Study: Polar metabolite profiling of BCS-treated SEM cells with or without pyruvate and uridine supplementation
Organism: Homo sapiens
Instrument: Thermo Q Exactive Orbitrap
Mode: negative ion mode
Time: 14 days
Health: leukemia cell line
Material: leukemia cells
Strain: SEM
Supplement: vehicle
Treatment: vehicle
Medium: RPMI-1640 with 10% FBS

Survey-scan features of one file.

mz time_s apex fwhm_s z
559.815 1080 3.7e6 19 1
738.759 1080 3.2e6 22 1
652.790 1080 2.1e6 23 -
579.811 1080 1.8e6 19 1
229.935 1080 1.8e6 28 -
314.900 1080 1.7e6 23 -
401.369 1080 1.6e6 23 -
877.712 1080 1.6e6 20 -
453.849 1080 1.5e6 19 -
665.780 1081 4.0e6 20 -
632.795 1081 3.8e6 20 -
334.896 1081 4.8e7 27 1
718.763 1081 7.7e6 22 -
685.778 1081 3.9e6 20 1
771.747 1081 3.0e6 20 1
791.743 1081 2.8e6 20 1
844.727 1081 2.2e6 19 -
416.899 1083 2.0e6 23 1
440.860 1083 2.4e7 26 -
347.886 1083 1.8e7 23 -
268.924 1083 1.3e7 28 -
401.871 1083 2.7e6 25 1
100.985 1084 1.1e7 38 1
376.906 1084 2.3e6 26 1
368.384 1086 1.7e6 21 -
348.387 1086 1.7e6 23 -
188.939 1087 3.9e7 32 -
140.978 1087 2.2e6 34 -
145.983 1087 2.0e6 32 -
94.980 1093 2.4e6 191 -
350.870 1104 2.0e6 9 1
416.841 1104 1.7e6 9 1
310.877 1105 2.8e6 9 1
244.905 1105 4.0e6 11 1
204.913 1107 5.5e6 14 1
178.934 1108 1.8e6 14 -
182.931 1110 1.6e6 18 1
260.879 1111 2.1e6 11 -
138.941 1111 3.1e6 17 1
220.887 1113 4.6e6 16 1
91.022 1114 1.7e6 28 -
276.853 1116 1.5e6 17 1
72.970 1117 1.9e6 12 -
116.959 1119 6.1e6 26 1
236.861 1119 3.5e6 17 -
160.949 1122 1.9e6 25 -
91.022 1175 1.5e6 13 -
91.022 1184 1.6e6 6 -
